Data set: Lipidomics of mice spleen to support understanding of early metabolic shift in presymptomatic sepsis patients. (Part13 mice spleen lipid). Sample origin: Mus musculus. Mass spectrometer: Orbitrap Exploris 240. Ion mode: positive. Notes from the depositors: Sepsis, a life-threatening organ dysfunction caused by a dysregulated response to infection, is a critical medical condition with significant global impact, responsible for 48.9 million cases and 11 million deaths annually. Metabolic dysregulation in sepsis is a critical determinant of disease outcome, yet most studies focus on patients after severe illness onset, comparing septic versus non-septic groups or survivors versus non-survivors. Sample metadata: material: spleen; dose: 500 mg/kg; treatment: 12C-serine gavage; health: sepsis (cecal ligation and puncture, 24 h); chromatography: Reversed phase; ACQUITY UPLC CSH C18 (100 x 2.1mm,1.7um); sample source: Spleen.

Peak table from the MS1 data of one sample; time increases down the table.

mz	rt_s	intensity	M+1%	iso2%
299.062	891	1.0e6	-	-
1429.351	891	8.3e5	140	-
1289.405	891	8.3e5	-	-
1176.212	891	7.2e5	59	104
1428.351	891	5.8e5	-	-
1456.437	891	5.2e5	-	-
1289.186	891	5.0e5	-	-
315.854	891	4.8e5	-	-
315.603	891	4.7e5	-	-
1464.230	892	3.1e6	-	-
1310.305	892	1.2e6	68	58
996.308	892	1.1e6	80	-
359.028	892	1.0e6	33	-
355.070	892	8.7e5	32	-
1297.284	892	6.5e5	-	-
268.978	892	5.4e5	-	-
906.259	892	5.3e5	-	-
526.432	892	4.5e5	-	-
285.009	892	4.5e5	-	-
1353.251	892	7.7e5	107	61
1204.348	893	1.1e6	116	-
1278.332	894	3.8e6	111	-
1037.341	894	1.5e6	82	53
1334.395	894	1.4e6	115	-
1036.341	894	1.2e6	-	-
1482.383	894	6.3e5	112	97
916.754	894	6.0e5	129	-
1455.438	894	4.6e5	-	-
650.645	895	4.7e6	53	11
672.627	895	3.2e6	39	13
632.634	895	1.3e6	50	-
723.734	895	1.2e6	51	-
1158.363	895	7.6e5	113	108
1457.436	895	4.4e5	66	-
918.300	896	9.6e5	82	80
1364.279	897	5.1e6	128	-
744.654	897	2.7e6	49	15
758.670	897	2.6e6	45	14
732.617	897	1.4e6	42	-
1336.247	897	8.6e5	82	88
800.717	897	6.7e5	68	-
786.701	897	5.3e5	44	-
788.677	897	4.9e5	58	-
906.299	898	6.3e5	88	78
997.311	898	5.1e5	-	-
738.549	898	1.1e6	47	-
1338.302	898	9.4e5	-	-
1202.391	898	6.1e5	111	106
1398.266	899	5.5e6	-	-
1146.326	899	4.2e6	101	102
812.655	899	2.1e6	63	22
1458.330	899	1.4e6	-	-
1339.301	899	1.4e6	116	-
833.583	899	6.4e5	-	-
1235.323	899	4.5e5	-	-
1275.429	899	1.3e6	107	82
1274.429	899	9.8e5	-	-
1246.393	899	5.6e5	101	102
1383.400	901	1.3e6	104	82
1382.399	901	9.1e5	-	-
1306.312	902	7.0e5	78	45
1455.330	903	2.4e6	112	94
953.764	903	1.9e6	110	-
1454.329	903	1.6e6	-	-
1138.444	903	1.3e6	104	107
953.263	903	8.8e5	-	-
1459.328	903	7.9e5	54	-
1041.282	903	2.4e6	90	58
1040.283	903	2.2e6	-	-
1296.351	903	1.5e6	105	-
1364.435	904	3.2e6	116	108
804.234	904	7.8e5	144	-
1352.413	904	5.7e5	120	-
1301.340	904	5.5e5	-	-
652.661	904	5.2e5	49	-
268.978	904	5.1e5	-	-
202.078	905	4.1e6	-	-
1378.448	905	2.0e6	121	105
1338.241	905	1.1e6	-	-
1336.199	905	1.0e6	123	-
359.029	905	6.9e5	-	-
1363.430	905	6.5e5	-	-
1322.388	905	5.2e5	119	81
795.628	905	1.8e6	73	24
805.237	905	1.8e6	63	-
203.086	905	8.4e5	-	-
1260.328	905	7.8e5	84	-
1394.370	905	7.6e5	132	-
1377.446	905	5.9e5	-	-
355.070	905	5.7e5	35	-
1259.321	905	5.0e5	-	-
817.611	906	6.0e6	59	17
1339.307	906	2.7e6	118	90
868.717	906	2.1e6	59	22
833.584	906	2.1e6	74	28
840.687	906	1.7e6	65	23
854.703	906	1.7e6	69	27
920.311	906	8.3e5	91	59
1278.363	907	7.2e5	-	-
1304.314	907	5.8e5	95	-
